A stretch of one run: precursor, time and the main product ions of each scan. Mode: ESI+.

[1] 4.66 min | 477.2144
Large [over 15%]: 417.159 / 335.177 / 361.096 / 279.114
Small [up to 15%]: 271.206 / 305.033 / 223.050 / 215.143 / 477.216 / 243.175 / 213.163 / 193.043

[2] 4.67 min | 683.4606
Large [over 15%]: 623.316 / 683.462 / 622.309
Small [up to 15%]: 567.252 / 511.193 / 510.184 / 59.063 / 566.249 / 621.300 / 336.183 / 621.334

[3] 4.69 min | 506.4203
Large [over 15%]: 506.424 / 88.112 / 377.094
Small [up to 15%]: 489.213 / 489.305 / 489.240 / 489.296 / 321.025 / 489.433 / 377.173 / 321.072 / 489.330 / 433.148 / 488.408

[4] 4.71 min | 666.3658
Large [over 15%]: 666.365 / 621.307
Small [up to 15%]: 509.182 / 565.245 / 453.120 / 335.176 / 433.152

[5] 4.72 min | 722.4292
Large [over 15%]: 621.308 / 722.420 / 102.128
Small [up to 15%]: 509.182 / 565.243

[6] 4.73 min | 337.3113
Large [over 15%]: 337.309 / 59.064
Small [up to 15%]: 279.101 / 67.057 / 137.099 / 211.144 / 71.089 / 57.072 / 55.056 / 69.071 / 113.085

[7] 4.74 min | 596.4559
Large [over 15%]: 596.457 / 417.372 / 151.076 / 561.486
Small [up to 15%]: 543.387 / 561.513 / 543.473 / 441.362 / 281.255 / 579.499 / 579.476 / 561.404 / 579.521 / 175.069

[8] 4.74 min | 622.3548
Large [over 15%]: 510.189 / 566.251 / 509.186 / 454.127 / 336.182 / 453.123 / 279.116 / 565.249 / 223.053 / 335.178 / 272.210 / 280.119
Small [up to 15%]: 271.206 / 224.056

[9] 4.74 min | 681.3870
Large [over 15%]: 621.309 / 565.247 / 509.185
Small [up to 15%]: 335.178 / 453.123 / 279.115 / 271.206 / 622.318 / 223.052 / 215.144 / 619.330

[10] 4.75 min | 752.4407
Large [over 15%]: 752.437 / 132.137
Small [up to 15%]: 132.116 / 184.077 / 621.309 / 132.107 / 115.086 / 86.096 / 735.244 / 717.474 / 711.214

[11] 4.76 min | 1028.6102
Large [over 15%]: 621.310 / 638.335 / 1028.611
Small [up to 15%]: 565.243 / 509.184

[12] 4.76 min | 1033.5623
Large [over 15%]: 1033.568 / 643.290 / 413.265

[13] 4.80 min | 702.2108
Large [over 15%]: 702.211 / 371.100 / 355.069 / 445.117 / 429.087 / 341.016 / 644.293
Small [up to 15%]: 281.050 / 667.174 / 223.063 / 643.290 / 297.082 / 266.999 / 519.136

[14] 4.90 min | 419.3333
Large [over 15%]: 149.023 / 275.163 / 127.149 / 71.087 / 85.102
Small [up to 15%]: 293.174 / 57.073 / 167.033

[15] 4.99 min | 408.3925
Large [over 15%]: 149.023 / 391.283 / 167.034
Small [up to 15%]: 279.158 / 261.147 / 408.391 / 113.133 / 71.087

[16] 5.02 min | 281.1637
Large [over 15%]: 151.027 / 150.026 / 149.023 / 281.167 / 207.091
Small [up to 15%]: 206.092 / 121.028 / 122.033 / 205.083

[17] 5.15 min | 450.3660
Large [over 15%]: 59.063 / 433.330 / 60.065
Small [up to 15%]: 289.176 / 60.083 / 149.021 / 149.030 / 127.146 / 141.163 / 85.101 / 391.289 / 433.282

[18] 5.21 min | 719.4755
Large [over 15%]: 719.481 / 702.450 / 219.173 / 616.408 / 184.072
Small [up to 15%]: 496.291 / 441.301 / 301.136 / 681.551 / 698.529 / 646.404 / 329.153 / 697.507 / 660.431

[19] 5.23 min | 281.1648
Large [over 15%]: 151.028 / 150.026 / 149.023 / 281.163 / 207.090
Small [up to 15%]: 206.091 / 123.033 / 122.031 / 121.027 / 205.096

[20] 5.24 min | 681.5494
Large [over 15%]: 681.548 / 622.481 / 621.309
Small [up to 15%]: 498.484 / 565.244 / 509.182 / 664.455 / 468.474 / 453.117 / 335.180 / 59.066 / 492.475 / 474.467 / 621.362

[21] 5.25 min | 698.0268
Large [over 15%]: 638.450 / 514.458 / 639.448 / 515.463
Small [up to 15%]: 698.030 / 474.474 / 146.983

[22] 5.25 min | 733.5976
Large [over 15%]: 675.542 / 184.072
Small [up to 15%]: 455.311

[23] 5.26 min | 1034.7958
Large [over 15%]: 1034.810 / 697.526 / 644.297 / 413.266 / 643.291
Small [up to 15%]: 1004.908 / 974.498 / 638.447 / 1031.255 / 414.271 / 543.346 / 697.574

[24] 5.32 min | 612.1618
Large [over 15%]: 612.162 / 281.049 / 355.069 / 297.082 / 595.134 / 223.064
Small [up to 15%]: 207.030 / 373.075 / 299.060 / 267.001 / 371.111 / 373.112

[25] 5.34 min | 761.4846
Large [over 15%]: 703.565 / 184.072 / 702.561
Small [up to 15%]: 723.542 / 219.174 / 664.464 / 731.523 / 185.077 / 540.475 / 632.330 / 688.390 / 701.989

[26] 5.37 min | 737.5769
Large [over 15%]: 737.573 / 679.510 / 184.073
Small [up to 15%]: 723.523 / 724.532 / 678.515 / 678.472 / 719.536 / 677.263

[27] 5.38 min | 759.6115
Large [over 15%]: 701.557 / 184.072

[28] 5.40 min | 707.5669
Large [over 15%]: 707.565 / 648.491
Small [up to 15%]: 524.498 / 518.488 / 494.489 / 429.233 / 317.122 / 500.479

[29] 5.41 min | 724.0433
Large [over 15%]: 664.466 / 540.473 / 665.467 / 541.473
Small [up to 15%]: 724.039 / 721.232 / 146.981 / 500.479

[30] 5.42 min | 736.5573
Large [over 15%]: 678.506 / 184.072
Small [up to 15%]: 595.466 / 540.465 / 719.519 / 678.591 / 595.501 / 723.526 / 719.572 / 701.483 / 701.521 / 391.278 / 719.496 / 683.247

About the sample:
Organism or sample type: Homo sapiens
Study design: Serum from people with fatty liver disease (NAFLD/NASH) was collected at baseline and after 1 and 12 months of subcutaneous leptin treatment. The study asks how the serum metabolome changes during leptin administration.
Sample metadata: time: 12 months; material: serum; treatment: subcutaneous leptin; method: positive mode QTOF; clinical group: fatty liver disease (NAFLD)
Title: Metabolomics Workbench ST000677 - GNPS - Nonalcoholic steatohepatitis (NASH) changes with S.Q. Leptin administrations
MassIVE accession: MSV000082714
